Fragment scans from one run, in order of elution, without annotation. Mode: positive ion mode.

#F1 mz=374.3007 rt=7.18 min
158.9629;10.2
201.0358;8.9
225.9986;6.8
253.2194;6.5
255.2314;9.1
261.2378;7.0
263.1263;7.2
272.0206;6.5
273.0885;6.7
286.2584;3.0
288.9214;6.7
293.1147;5.4
306.1262;7.0
308.1108;5.2
309.2228;5.9
323.1697;3.7
329.2376;6.1
342.2160;8.5
353.1562;7.6
360.2192;1.8
371.1460;5.4
372.1673;14.8
372.2584;6.7
374.3001;100.0

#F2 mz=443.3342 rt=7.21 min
134.0905;19.9
160.0613;16.1
194.1119;23.7
208.0924;14.7
215.2036;21.3
216.9297;14.2
240.9903;18.5
263.3233;2.8
271.2398;8.5
305.9834;27.0
326.9015;16.6
356.9214;15.6
374.2930;16.6
374.3238;14.7
401.1461;15.6
411.8601;19.4
424.8008;22.3
430.4352;4.7
440.2606;13.7
441.2090;11.8
441.2592;13.7
441.3010;39.8
441.3679;12.8
443.3306;100.0

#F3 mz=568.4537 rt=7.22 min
90.9215;9.2
158.9603;41.3
226.8671;38.5
226.9536;67.0
229.0066;37.6
255.7626;4.6
259.1125;36.7
280.9558;30.3
282.2785;49.5
311.2987;30.3
335.1468;6.4
362.9263;100.0
363.9268;37.6
368.3445;55.0
389.2959;28.4
412.6926;42.2
430.8871;33.0
430.9058;12.8
430.9278;56.0
431.7328;10.1
431.9231;35.8
436.1899;37.6
448.7621;37.6
451.1474;21.1
456.1836;14.7
467.5245;8.3
471.1056;19.3
473.1036;30.3
499.9375;33.0
532.3682;23.9
548.3433;41.3
565.3588;27.5
565.4724;35.8

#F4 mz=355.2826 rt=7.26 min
126.8884;7.3
126.9512;3.3
171.9061;14.3
216.9207;12.6
217.8275;13.0
226.9513;14.6
252.8836;14.0
270.0413;10.0
279.9790;14.3
288.9179;11.0
294.1922;6.6
295.2959;18.6
297.2761;9.6
300.9869;10.0
313.2747;10.3
313.2993;18.6
316.2585;12.3
323.2196;11.6
326.1815;11.0
330.0504;10.3
331.3042;13.3
332.1545;11.3
333.0402;5.0
333.3199;15.6
336.2807;8.3
351.0608;10.3
353.1560;12.3
353.2112;13.6
353.2645;23.3
353.3393;9.6
355.2794;100.0

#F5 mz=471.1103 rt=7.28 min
153.0094;83.3
172.1174;100.0
173.1241;93.8
191.1889;20.8
230.7747;62.5
291.1174;91.7
319.9892;12.5
371.1455;31.2
386.1836;50.0
403.0892;77.1
411.3549;79.2
434.1466;58.3
455.2398;91.7
459.2019;10.4
469.3182;62.5
469.3829;50.0

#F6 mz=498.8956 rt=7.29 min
93.0037;43.4
144.9281;41.5
161.0194;32.1
165.0090;48.1
226.9526;100.0
227.9173;8.5
273.1604;50.9
362.9273;35.8
367.1913;25.5
387.1620;30.2
390.3053;47.2
397.1691;32.1
430.8973;28.3
433.3507;27.4
435.1757;40.6
441.2879;38.7
457.1996;12.3
466.8165;35.8
475.3459;4.7
496.1037;18.9
496.3120;59.4
496.8339;42.5
496.8441;28.3
496.8590;41.5
497.1113;45.3

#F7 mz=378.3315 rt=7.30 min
111.1082;11.1
143.1521;1.8
147.9386;9.7
153.0119;19.0
158.9643;15.8
163.1199;14.0
174.9359;16.8
226.9427;30.8
227.9564;16.5
243.9373;11.1
264.1342;17.6
279.9023;12.5
285.2218;10.8
313.2040;11.1
315.2503;16.1
317.6863;1.8
326.2681;9.7
329.2335;10.0
335.3759;11.8
337.9103;3.6
340.2228;15.8
342.2708;17.2
350.0880;3.2
359.3580;9.3
376.8189;13.6
378.3329;100.0

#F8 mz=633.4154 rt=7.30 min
162.9413;53.7
226.9513;100.0
249.9391;9.0
265.8806;7.5
270.9151;67.2
273.1078;47.8
277.1387;38.8
277.1884;71.6
292.8247;7.5
301.1421;46.3
301.2181;43.3
305.2314;41.8
337.0109;46.3
342.0535;56.7
361.1524;53.7
362.9255;73.1
385.1986;49.3
420.8714;41.8
430.9138;53.7
494.8499;47.8
498.9005;49.3
499.9057;43.3
519.8228;29.8
571.9695;9.0
593.4349;47.8
598.3956;77.6
598.9409;20.9
611.5541;47.8
629.8560;56.7
630.2007;17.9
631.4154;46.3
631.4754;73.1
631.6855;28.3

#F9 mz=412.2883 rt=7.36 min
126.0735;75.5
153.0537;66.0
158.7995;9.4
249.1498;26.4
296.9395;49.0
342.2375;56.6
350.7920;11.3
371.1573;92.4
377.3018;100.0
409.3026;24.5
410.4017;71.7
410.7654;71.7

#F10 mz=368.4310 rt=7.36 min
263.2841;9.6
268.8192;3.7
270.2471;28.1
299.1971;42.2
301.1350;26.7
301.1800;26.7
301.2076;30.4
313.2039;21.5
317.2039;28.9
327.2097;17.0
328.9193;3.7
335.1134;31.9
366.7223;48.9
368.4289;100.0

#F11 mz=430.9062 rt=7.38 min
142.9390;19.7
191.0376;26.0
226.9558;100.0
226.9958;31.2
227.0708;27.7
243.9435;15.6
294.9387;27.7
296.9809;13.9
308.9215;22.0
317.8957;28.3
375.1787;13.3
383.2285;13.3
387.1621;13.9
391.2418;18.5
415.2231;19.7
416.2579;19.7
429.2628;15.6

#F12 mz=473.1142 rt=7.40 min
116.0505;13.2
117.9037;17.7
118.0507;30.2
124.0726;28.7
172.1201;39.0
188.1138;16.2
268.0369;42.7
286.0596;32.4
288.0491;18.4
339.2730;28.7
412.1630;22.8
413.7889;8.1
428.8880;39.0
446.0634;4.4
469.6637;14.0
470.5095;11.0
471.1081;100.0
471.2264;14.0
471.2740;18.4
471.3128;16.9
471.3530;35.3

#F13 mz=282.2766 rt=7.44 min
109.0991;29.5
111.1250;22.2
121.0910;5.1
125.1256;25.6
133.1104;21.0
138.1376;23.9
149.1283;20.5
153.8822;6.2
163.1505;22.7
175.1518;23.3
177.1647;26.7
181.1956;14.2
193.1922;17.6
198.1758;18.8
207.2088;23.3
227.2178;28.4
247.1622;22.7
247.2484;25.6
248.2492;23.9
250.1616;33.0
265.2533;53.4
265.3293;5.7
266.1858;24.4
280.0822;19.9
280.1655;15.9
282.2772;100.0

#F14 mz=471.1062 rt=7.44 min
116.0588;20.8
142.9295;6.2
172.1151;43.8
216.8210;6.2
223.9058;5.2
228.9458;39.6
242.9219;40.6
257.2386;46.9
288.9211;36.5
397.1534;29.2
413.2625;24.0
429.2423;30.2
435.3918;35.4
446.2144;38.5
469.2861;29.2
469.3615;54.2
471.1074;100.0

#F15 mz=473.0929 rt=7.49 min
116.0509;74.8
117.0559;49.6
123.0725;30.7
172.1150;56.7
173.1165;38.6
261.2056;23.6
273.0193;20.5
288.0323;32.3
299.9865;30.7
305.1726;29.1
338.8809;34.6
351.1206;14.2
362.9137;26.8
420.8187;33.9
428.2247;15.7
430.2700;23.6
432.2332;22.0
450.1544;30.7
450.9317;43.3
470.3268;17.3
470.3585;29.1
470.3887;22.8
470.4232;33.9
471.1023;100.0
471.3336;29.1
471.3443;20.5

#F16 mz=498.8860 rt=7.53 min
158.9628;27.4
208.9747;10.1
226.9507;100.0
227.9536;24.4
294.9335;30.3
314.8302;11.3
362.2277;25.6
362.9256;32.7
391.1436;16.1
417.0383;15.5
455.1723;26.2
457.1368;19.6
467.3030;25.6
468.8661;13.7
495.8382;22.6
496.0997;20.2
496.8368;26.8
497.2530;8.3
497.3285;29.8
497.3640;23.8

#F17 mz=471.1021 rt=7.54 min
116.0550;26.7
117.0496;29.7
172.0681;17.0
172.1125;23.0
174.1131;23.0
224.9079;24.2
264.9634;23.0
294.0150;17.0
298.7572;24.9
332.8832;9.1
335.0267;19.4
341.7339;19.4
343.1040;6.1
357.1359;12.7
357.1773;32.1
373.4464;19.4
387.0413;20.0
430.2992;27.9
449.2220;11.5
456.1880;26.7
467.8972;21.8
468.1232;22.4
468.3494;21.2
469.1078;10.3
469.2700;28.5
469.3165;65.5
469.3753;28.5
471.1049;100.0

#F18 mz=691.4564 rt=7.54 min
240.1199;12.0
262.9521;76.0
277.1391;44.0
311.1508;22.0
325.2627;82.0
326.7829;22.0
362.2279;66.0
363.2856;100.0
371.9019;92.0
409.1384;56.0
411.2546;82.0
411.9168;20.0
413.2793;30.0
417.2052;54.0
422.4701;28.0
422.8875;66.0
449.1544;52.0
482.9862;42.0
488.8697;32.0
494.0320;78.0
505.0640;52.0
507.2895;72.0
537.0950;24.0
553.1310;48.0
554.1239;80.0
559.1577;82.0
620.8583;32.0
627.1227;26.0
632.9277;60.0
633.4084;54.0
646.4283;22.0
675.5164;62.0
689.4667;86.0
689.5171;70.0

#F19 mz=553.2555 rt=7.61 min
275.2834;14.0
299.3423;22.8
369.8818;14.6
377.4379;23.4
399.2231;24.6
419.2036;18.1
425.1292;21.6
486.8650;14.6
509.9781;28.7
516.2675;22.2
537.3072;7.6
537.4410;19.3
543.4003;17.5
550.6284;22.2
550.6669;18.1
550.7089;21.6
551.1574;17.0
551.2976;18.7
551.3583;21.6
551.4471;8.8
553.2557;100.0

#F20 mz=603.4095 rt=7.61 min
123.0902;23.2
135.0071;14.9
144.9906;16.0
294.9440;26.5
403.0779;8.3
414.8263;11.6
448.9055;14.9
465.2232;19.9
468.8965;16.6
498.8946;17.7
510.8055;21.0
558.6918;30.4
565.1318;19.9
600.3845;19.3
601.5262;21.5
603.4061;100.0

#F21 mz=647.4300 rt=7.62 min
226.9451;35.2
292.8490;32.4
311.1297;38.1
315.1165;46.7
315.2578;36.2
378.9053;37.1
445.6644;4.8
447.9025;36.2
493.1211;17.1
511.1159;22.9
512.8859;22.9
605.1537;43.8
625.0210;39.0
645.3558;36.2
645.4889;54.3
647.4366;100.0

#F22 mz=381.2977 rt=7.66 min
181.0912;97.8
226.9569;84.8
243.9312;78.2
250.8683;100.0
295.1933;58.7
343.1257;69.5
363.3345;65.2
381.2981;63.0

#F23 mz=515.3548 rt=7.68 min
128.9594;34.3
158.9603;18.7
216.1008;7.5
226.9570;32.1
226.9810;32.8
241.9397;25.4
247.1655;22.4
287.1884;27.6
307.2239;28.4
312.2926;36.6
353.2683;26.9
362.9236;33.6
363.1829;20.9
367.3290;19.4
370.9273;26.1
401.0622;25.4
402.8739;42.5
418.0753;36.6
448.0749;9.7
448.9474;20.2
469.1937;26.1
471.7148;18.7
473.1079;22.4
507.3519;33.6
512.7007;12.7
513.4130;21.6
515.3522;100.0

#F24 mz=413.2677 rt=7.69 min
189.0102;24.1
253.1275;32.8
279.8725;5.2
300.2002;26.7
359.1055;37.9
370.6744;19.0
371.1559;81.9
371.1995;29.3
372.1780;21.6
372.4046;13.8
373.9040;10.3
410.3265;24.1
411.3109;25.9
413.2633;100.0

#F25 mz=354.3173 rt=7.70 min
147.0830;25.1
245.2355;16.6
308.8028;4.0
311.8812;13.1
313.2870;19.4
314.2830;13.1
314.6924;14.9
315.2788;24.0
331.3028;100.0
332.1800;13.7
332.3106;14.3
336.9198;14.3
337.7276;8.6
354.3152;24.0

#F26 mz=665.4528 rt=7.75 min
135.0327;56.9
154.9709;78.5
158.9700;100.0
226.9499;53.9
227.0384;64.6
243.9379;44.6
305.1732;52.3
317.9852;43.1
362.9219;49.2
371.1619;58.5
381.2916;56.9
408.3099;46.2
409.3079;69.2
431.9237;44.6
444.1746;46.2
450.2776;47.7
464.1061;50.8
466.1147;70.8
514.1403;72.3
536.7220;36.9
617.2192;43.1
623.4752;40.0
624.0220;55.4
649.7985;86.2
660.7472;35.4
662.3700;43.1
662.4879;52.3
662.7593;55.4
663.3334;58.5
663.4283;66.2
663.4782;53.9

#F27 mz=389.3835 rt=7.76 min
91.0545;100.0
231.0460;9.6
257.2421;78.8
279.2640;26.9
296.3098;53.8
324.1513;34.6
368.7807;73.1

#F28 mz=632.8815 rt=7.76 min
208.2449;24.7
226.9523;50.7
237.7727;19.3
271.8929;23.3
281.1865;19.3
301.1360;20.7
362.9256;100.0
362.9529;27.3
390.3024;15.3
411.6750;4.0
426.7892;31.3
430.9161;65.3
431.9196;26.7
432.9377;59.3
436.9599;20.0
458.0439;26.0
471.1063;22.0
478.0305;4.0
498.8929;20.0
566.8892;17.3
587.3817;20.7
598.2462;34.0
598.3911;26.0
622.4022;16.0
628.5596;23.3
629.3483;27.3
629.4082;18.7
630.4822;29.3
631.2271;13.3

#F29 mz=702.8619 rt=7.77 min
158.9618;45.6
223.9120;16.7
226.9528;25.0
227.9507;23.3
228.9494;23.3
259.0837;40.6
268.0891;21.1
336.3247;18.9
362.9265;40.0
363.7674;18.9
399.1475;18.3
425.1537;16.7
430.9116;100.0
430.9405;14.4
431.9024;13.9
433.9648;12.8
434.2260;14.4
435.7702;20.0
498.8987;13.3
524.2937;16.1
566.8783;19.4
568.8900;25.6
569.0657;12.8
570.8713;21.7
602.8546;20.6
630.8962;29.4
649.0723;20.0
665.4307;17.8
665.4820;13.9
672.4108;22.8
672.4521;22.8
682.0966;28.9
682.7673;25.6
683.5060;20.0
699.6529;14.4
701.1014;20.6

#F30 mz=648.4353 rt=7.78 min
126.0603;67.2
207.8771;68.9
226.9486;65.6
237.1528;72.1
240.7447;8.2
261.1445;57.4
263.1219;82.0
285.1751;29.5
287.7757;9.8
367.0660;49.2
378.9047;50.8
401.1342;29.5
430.9207;68.9
447.8813;78.7
457.7110;16.4
535.3574;42.6
579.1182;31.1
601.7946;41.0
602.8155;55.8
611.4073;100.0
612.4018;59.0
636.3018;16.4
642.9916;39.4
645.4655;72.1
645.4748;50.8
645.4944;49.2
645.6086;21.3
648.4267;67.2

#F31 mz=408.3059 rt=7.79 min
108.0435;18.8
150.0864;13.1
166.0820;15.2
172.8153;18.4
178.1197;32.4
179.0933;22.5
180.1015;13.9
204.0796;15.2
219.1483;22.1
220.1690;25.8
221.1744;79.5
222.1832;25.4
223.1886;17.2
226.9541;20.1
236.1654;54.1
238.1682;14.3
248.1645;13.9
249.1688;13.5
250.1758;100.0
251.1818;18.0
253.1558;15.6
266.1715;64.4
266.2248;17.6
267.9040;15.2
273.1671;15.6
274.0988;14.8
279.1602;14.8
287.1477;16.0
347.3043;26.6
362.3013;26.2
371.1581;17.6
371.1878;20.1
387.0329;18.0
405.2941;16.0
406.2082;14.3
406.2939;33.6

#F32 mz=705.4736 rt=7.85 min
95.1330;9.8
158.9574;26.2
158.9649;22.4
158.9727;23.4
181.8339;10.3
226.9514;16.8
227.0049;23.4
229.1119;13.5
257.8964;15.9
286.1975;14.0
290.9037;9.8
294.9369;16.4
357.1093;23.4
362.9401;14.5
371.0959;8.4
430.9092;29.0
437.1671;17.8
438.1955;16.8
466.3310;13.1
476.3470;24.8
488.8780;17.8
498.9142;17.8
499.9594;17.3
566.8928;20.1
573.1462;16.8
574.1330;16.8
583.3548;18.2
641.1252;11.2
673.4481;13.5
683.5576;13.5
698.7946;9.3
702.3610;8.9
702.5509;13.5
703.3372;15.9
703.5483;12.6
705.4756;100.0

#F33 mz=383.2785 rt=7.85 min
296.1961;18.6
313.2016;27.7
313.2430;28.8
339.1812;16.9
342.1126;14.7
342.1715;10.7
345.2304;11.3
370.2188;24.9
380.3431;23.7
381.1937;24.3
381.2968;24.3
383.2783;100.0

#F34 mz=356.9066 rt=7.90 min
114.0798;56.3
158.9642;59.1
202.1606;47.9
216.9064;49.3
260.9003;47.9
261.0546;33.8
287.2090;39.4
288.9352;31.0
289.9374;62.0
296.2821;54.9
311.2703;24.0
313.2962;42.2
324.3374;40.9
331.2954;64.8
351.9792;43.7
354.3169;32.4
355.1941;100.0
355.2817;95.8
355.3217;47.9

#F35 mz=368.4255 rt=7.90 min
107.9672;45.5
154.1320;35.4
223.1295;20.0
246.0530;40.0
269.2801;28.2
285.7688;4.5
299.2047;26.4
301.2080;89.1
302.2126;40.9
313.0708;20.9
324.3302;20.9
331.1437;18.2
350.2413;50.0
351.3074;29.1
355.0553;32.7
365.9384;21.8
368.4226;100.0

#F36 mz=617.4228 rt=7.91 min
148.8456;13.8
226.9493;26.7
235.1219;18.9
277.8684;12.4
280.1457;21.2
339.1484;12.4
367.8672;15.2
376.4659;2.3
406.3169;20.7
426.2583;17.1
435.1721;16.6
445.9248;10.6
455.1852;13.4
455.3168;10.1
462.9591;9.7
464.9097;12.9
482.2602;12.4
484.4305;4.6
514.9973;19.4
534.6391;14.3
573.1656;25.8
576.3674;13.8
577.2756;13.8
587.4772;18.0
598.1625;3.7
600.4428;14.3
614.4129;14.3
614.7238;12.4
614.8817;22.1
615.3562;17.5
617.4310;100.0

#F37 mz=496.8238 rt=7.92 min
226.9523;100.0
226.9750;18.6
270.3195;22.1
293.2747;4.4
294.9333;13.7
362.9235;37.2
366.8639;20.3
381.3299;16.8
383.1471;12.8
430.9143;15.5
436.1691;14.2
438.3083;10.6
455.2998;17.3
465.0127;12.8
488.8783;14.2
495.1073;17.7
496.8301;17.3

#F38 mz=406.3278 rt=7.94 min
111.0956;4.5
204.0778;5.6
207.0684;7.3
232.1282;3.3
232.8961;5.0
235.0973;3.4
236.1574;6.9
248.0829;4.0
248.1676;4.1
250.1752;4.5
261.8716;5.0
264.1993;4.9
266.1760;5.5
270.9675;4.9
271.3313;4.6
283.8419;4.7
297.2519;4.6
334.4035;3.5
338.2177;4.3
339.1517;4.6
348.2990;3.8
359.2750;2.8
360.3371;13.5
360.3812;5.3
361.3203;3.8
362.3107;4.7
362.6783;5.6
363.3002;3.5
367.1647;3.9
367.6606;5.2
371.8437;3.5
381.2168;3.9
401.2732;4.0
403.1532;3.6
404.1809;3.6
406.3277;100.0

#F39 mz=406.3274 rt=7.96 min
182.0594;20.0
297.2280;22.1
304.7485;5.3
325.1619;26.8
337.2303;20.0
348.8454;23.7
358.3025;6.3
360.3174;21.1
360.3549;14.7
361.3341;16.3
362.3260;23.7
401.0740;16.8
404.2571;25.3
404.3852;8.9
406.3310;100.0

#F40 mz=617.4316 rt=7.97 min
207.0914;50.0
230.9381;45.4
278.1404;45.4
309.2295;100.0
310.1893;66.7
325.9376;36.4
330.7631;7.6
371.1380;36.4
379.2842;37.9
406.3167;31.8
411.3067;48.5
430.9348;36.4
441.0792;7.6
442.3215;36.4
443.0753;56.0
449.3438;22.7
469.3961;54.5
476.7119;36.4
535.4628;28.8
548.8697;57.5
551.2550;83.3
561.3713;45.4
569.1554;53.0
570.0009;68.2
582.4177;84.8
584.3936;86.3
597.9042;92.4
600.3546;95.4
614.5507;36.4
614.8763;56.0
615.3502;45.4
615.5033;36.4
615.5774;69.7
615.8589;57.5

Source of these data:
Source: Homo sapiens
Mass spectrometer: maXis
Preparation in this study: Skin swabs extracted in 50% ethanol, analysed by LC-MS/MS on a Bruker maXis qTOF.
Time: day 9
Material: facial skin swab
Data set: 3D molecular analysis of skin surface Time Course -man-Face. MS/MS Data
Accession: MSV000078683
